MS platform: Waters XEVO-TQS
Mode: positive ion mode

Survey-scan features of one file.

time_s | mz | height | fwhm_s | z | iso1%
324 | 381.261 | 1.2e7 | 8 | - | -
324 | 381.324 | 1.2e7 | 8 | - | -
324 | 381.072 | 1.1e7 | 8 | - | -
324 | 381.009 | 1.0e7 | 10 | - | -
326 | 380.883 | 1.3e7 | 10 | - | -
326 | 381.135 | 1.2e7 | 10 | - | -
326 | 380.946 | 1.1e7 | 10 | - | -
326 | 380.757 | 1.1e7 | 8 | - | -
326 | 381.198 | 1.1e7 | 8 | - | -
328 | 408.986 | 1.3e7 | 335 | - | -
334 | 112.353 | 1.0e7 | 26 | - | -
336 | 112.983 | 2.3e7 | 32 | - | -
336 | 112.857 | 2.2e7 | 32 | - | -
336 | 113.046 | 2.1e7 | 30 | - | -
336 | 113.109 | 2.1e7 | 26 | - | -
336 | 113.172 | 1.7e7 | 28 | - | -
336 | 280.688 | 1.1e7 | 10 | - | -
336 | 114.559 | 1.0e7 | 28 | - | -
336 | 114.811 | 1.0e7 | 62 | - | -
338 | 206.955 | 4.7e7 | 10 | - | -
338 | 206.829 | 4.7e7 | 10 | - | -
338 | 206.892 | 4.5e7 | 10 | - | -
338 | 207.018 | 4.4e7 | 12 | - | -
338 | 206.766 | 4.3e7 | 10 | - | -
338 | 207.081 | 4.2e7 | 12 | - | -
338 | 206.639 | 4.1e7 | 10 | - | -
338 | 206.703 | 4.1e7 | 12 | - | -
338 | 206.513 | 4.0e7 | 12 | - | -
338 | 206.576 | 3.8e7 | 12 | - | -
338 | 206.450 | 3.4e7 | 10 | - | -
338 | 290.771 | 3.3e7 | 12 | - | -
338 | 207.144 | 3.3e7 | 12 | - | -
338 | 290.708 | 3.2e7 | 12 | - | -
338 | 290.834 | 3.1e7 | 12 | - | -
338 | 290.645 | 3.1e7 | 12 | 2 | 52
338 | 290.960 | 3.1e7 | 12 | - | -
338 | 290.582 | 3.0e7 | 12 | - | -
338 | 290.897 | 3.0e7 | 12 | - | -
338 | 206.387 | 2.9e7 | 12 | - | -
338 | 123.005 | 2.9e7 | 12 | - | -
338 | 123.068 | 2.8e7 | 12 | - | -
338 | 291.023 | 2.8e7 | 12 | - | -
338 | 290.456 | 2.8e7 | 12 | - | -
338 | 290.393 | 2.7e7 | 12 | - | -
338 | 122.753 | 2.7e7 | 12 | - | -
338 | 122.501 | 2.7e7 | 12 | - | -
338 | 290.519 | 2.7e7 | 12 | - | -
338 | 122.879 | 2.7e7 | 12 | - | -
338 | 122.690 | 2.7e7 | 12 | - | -
338 | 122.816 | 2.7e7 | 12 | - | -
338 | 122.564 | 2.6e7 | 10 | - | -
338 | 122.942 | 2.6e7 | 12 | - | -
338 | 290.330 | 2.5e7 | 12 | - | -
338 | 123.131 | 2.5e7 | 12 | - | -
338 | 122.627 | 2.5e7 | 12 | - | -
338 | 291.086 | 2.5e7 | 12 | - | -
338 | 123.194 | 2.4e7 | 10 | - | -
338 | 206.324 | 2.4e7 | 12 | - | -
338 | 290.267 | 2.3e7 | 12 | - | -
338 | 112.731 | 2.2e7 | 30 | - | -
338 | 112.668 | 2.2e7 | 30 | - | -
338 | 207.207 | 2.2e7 | 10 | - | -
338 | 122.438 | 2.1e7 | 8 | - | -
338 | 112.920 | 2.1e7 | 30 | - | -
338 | 112.605 | 2.0e7 | 26 | - | -
338 | 112.794 | 2.0e7 | 40 | - | -
338 | 112.479 | 1.8e7 | 24 | - | -
338 | 290.204 | 1.6e7 | 8 | - | -
338 | 112.416 | 1.4e7 | 28 | - | -
338 | 122.374 | 1.4e7 | 8 | - | -
338 | 114.937 | 1.2e7 | 50 | - | -
338 | 281.003 | 1.1e7 | 12 | - | -
338 | 114.748 | 1.1e7 | 48 | - | -
338 | 292.662 | 1.1e7 | 8 | - | -
338 | 115.000 | 1.1e7 | 70 | - | -
338 | 280.814 | 1.0e7 | 10 | - | -
338 | 114.685 | 1.0e7 | 60 | - | -
338 | 114.622 | 1.0e7 | 28 | - | -
338 | 114.874 | 1.0e7 | 66 | - | -
338 | 280.751 | 1.0e7 | 12 | - | -
340 | 112.542 | 2.0e7 | 30 | - | -
340 | 115.063 | 1.1e7 | 32 | - | -
350 | 498.964 | 1.0e7 | 78 | - | -
354 | 333.748 | 1.3e8 | 610 | - | -
356 | 409.301 | 1.1e7 | 303 | - | -
358 | 164.098 | 1.2e7 | 28 | - | -
358 | 164.224 | 1.1e7 | 30 | - | -
358 | 163.846 | 1.0e7 | 30 | - | -
360 | 104.159 | 1.4e7 | 8 | - | -
360 | 409.238 | 1.2e7 | 166 | - | -
360 | 408.860 | 1.2e7 | 365 | - | -
360 | 164.161 | 1.1e7 | 28 | - | -
362 | 408.797 | 1.1e7 | 40 | - | -
362 | 408.671 | 1.1e7 | 42 | - | -
362 | 163.972 | 1.0e7 | 26 | - | -
364 | 409.175 | 1.2e7 | 301 | - | -
366 | 408.923 | 1.1e7 | 243 | - | -
366 | 409.364 | 1.1e7 | 62 | - | -
368 | 409.112 | 1.1e7 | 371 | - | -
372 | 499.153 | 1.1e7 | 38 | - | -
372 | 164.287 | 1.1e7 | 28 | - | -
374 | 164.035 | 1.2e7 | 30 | - | -
384 | 132.144 | 2.2e7 | 8 | - | -
384 | 132.018 | 2.0e7 | 8 | - | -
384 | 131.766 | 2.0e7 | 10 | - | -
384 | 131.829 | 2.0e7 | 10 | - | -
384 | 131.892 | 1.9e7 | 8 | - | -
386 | 123.005 | 2.8e7 | 8 | - | -
386 | 122.690 | 2.8e7 | 8 | - | -
386 | 122.753 | 2.7e7 | 8 | - | -
386 | 123.068 | 2.7e7 | 8 | - | -
386 | 123.131 | 2.5e7 | 8 | - | -
386 | 132.081 | 2.1e7 | 8 | - | -
386 | 132.207 | 1.8e7 | 8 | - | -
396 | 327.447 | 1.0e7 | 313 | - | -
406 | 409.364 | 1.1e7 | 287 | - | -
406 | 409.049 | 1.1e7 | 375 | - | -
410 | 333.748 | 1.3e8 | 610 | - | -
414 | 408.797 | 1.0e7 | 289 | - | -
416 | 408.734 | 1.1e7 | 363 | - | -
418 | 333.748 | 1.3e8 | 610 | - | -
424 | 114.118 | 1.1e7 | 403 | - | -
426 | 132.018 | 4.9e7 | 8 | - | -
426 | 132.207 | 4.8e7 | 8 | - | -
426 | 132.081 | 4.8e7 | 8 | - | -
426 | 131.892 | 4.8e7 | 8 | - | -
426 | 132.144 | 4.6e7 | 8 | - | -
426 | 131.955 | 4.5e7 | 8 | - | -
426 | 132.270 | 4.4e7 | 8 | - | -
426 | 131.703 | 4.1e7 | 8 | - | -
426 | 131.766 | 4.1e7 | 8 | - | -
426 | 131.829 | 4.0e7 | 8 | - | -
426 | 131.640 | 3.9e7 | 8 | - | -
426 | 132.333 | 3.6e7 | 8 | - | -
426 | 131.577 | 3.3e7 | 8 | - | -
430 | 319.192 | 1.1e7 | 8 | - | -
430 | 319.066 | 1.0e7 | 24 | - | -
450 | 259.199 | 5.6e7 | 8 | - | -
450 | 259.136 | 5.5e7 | 8 | - | -
450 | 259.010 | 5.2e7 | 8 | - | -
450 | 259.073 | 5.1e7 | 8 | - | -
450 | 258.947 | 5.0e7 | 8 | - | -
450 | 258.758 | 5.0e7 | 8 | - | -
450 | 258.884 | 5.0e7 | 8 | - | -
450 | 259.262 | 4.9e7 | 6 | - | -
450 | 258.821 | 4.9e7 | 8 | - | -
450 | 259.325 | 4.9e7 | 8 | - | -
450 | 258.695 | 4.5e7 | 6 | - | -
450 | 258.632 | 4.0e7 | 8 | - | -
450 | 258.569 | 3.5e7 | 8 | - | -
452 | 264.177 | 4.4e7 | 10 | - | -
452 | 263.799 | 4.2e7 | 10 | - | -
452 | 264.240 | 4.1e7 | 10 | - | -
452 | 264.051 | 4.1e7 | 8 | - | -
452 | 264.114 | 4.1e7 | 10 | - | -
452 | 264.303 | 4.1e7 | 10 | - | -
452 | 263.988 | 4.0e7 | 10 | - | -
452 | 263.862 | 4.0e7 | 10 | - | -
452 | 263.925 | 4.0e7 | 8 | 2 | 46
452 | 263.736 | 3.7e7 | 8 | - | -
452 | 263.673 | 3.4e7 | 10 | - | -
452 | 263.610 | 3.3e7 | 8 | - | -
452 | 264.366 | 2.9e7 | 8 | - | -
452 | 263.547 | 2.7e7 | 8 | - | -
779 | 240.293 | 2.2e7 | 76 | - | -
779 | 239.852 | 1.9e7 | 78 | - | -
779 | 239.915 | 1.9e7 | 82 | - | -
779 | 239.789 | 1.8e7 | 76 | - | -
779 | 325.934 | 1.3e7 | 72 | - | -
781 | 361.601 | 1.3e8 | 78 | 2 | 35
781 | 333.811 | 7.7e7 | 70 | - | -
781 | 334.378 | 6.5e7 | 70 | - | -
781 | 334.063 | 6.2e7 | 70 | - | -
781 | 333.937 | 6.1e7 | 70 | - | -
781 | 334.000 | 6.0e7 | 68 | - | -
781 | 334.504 | 6.0e7 | 68 | - | -
781 | 240.356 | 2.3e7 | 80 | - | -
781 | 240.230 | 2.2e7 | 64 | 2 | 24
781 | 240.104 | 2.2e7 | 82 | 2 | 40
781 | 326.312 | 1.4e7 | 78 | - | -
781 | 326.249 | 1.4e7 | 56 | - | -
781 | 326.186 | 1.3e7 | 76 | - | -
781 | 325.997 | 1.2e7 | 66 | - | -
781 | 326.123 | 1.2e7 | 68 | - | -
783 | 361.664 | 1.3e8 | 68 | 2 | 35
783 | 361.727 | 1.0e8 | 56 | 2 | 46
783 | 333.748 | 9.9e7 | 72 | 2 | 65
783 | 361.790 | 7.9e7 | 56 | 2 | 64
783 | 333.874 | 7.0e7 | 68 | - | -
783 | 334.315 | 6.3e7 | 70 | - | -
783 | 334.441 | 6.3e7 | 70 | - | -
783 | 361.853 | 6.2e7 | 56 | - | -
783 | 361.916 | 6.0e7 | 56 | - | -
783 | 362.357 | 5.3e7 | 52 | - | -
783 | 359.584 | 5.0e7 | 54 | - | -
783 | 362.042 | 5.0e7 | 58 | - | -
783 | 362.483 | 4.7e7 | 60 | - | -
783 | 334.567 | 4.5e7 | 68 | - | -
783 | 362.546 | 4.4e7 | 54 | - | -
783 | 334.630 | 3.1e7 | 70 | - | -
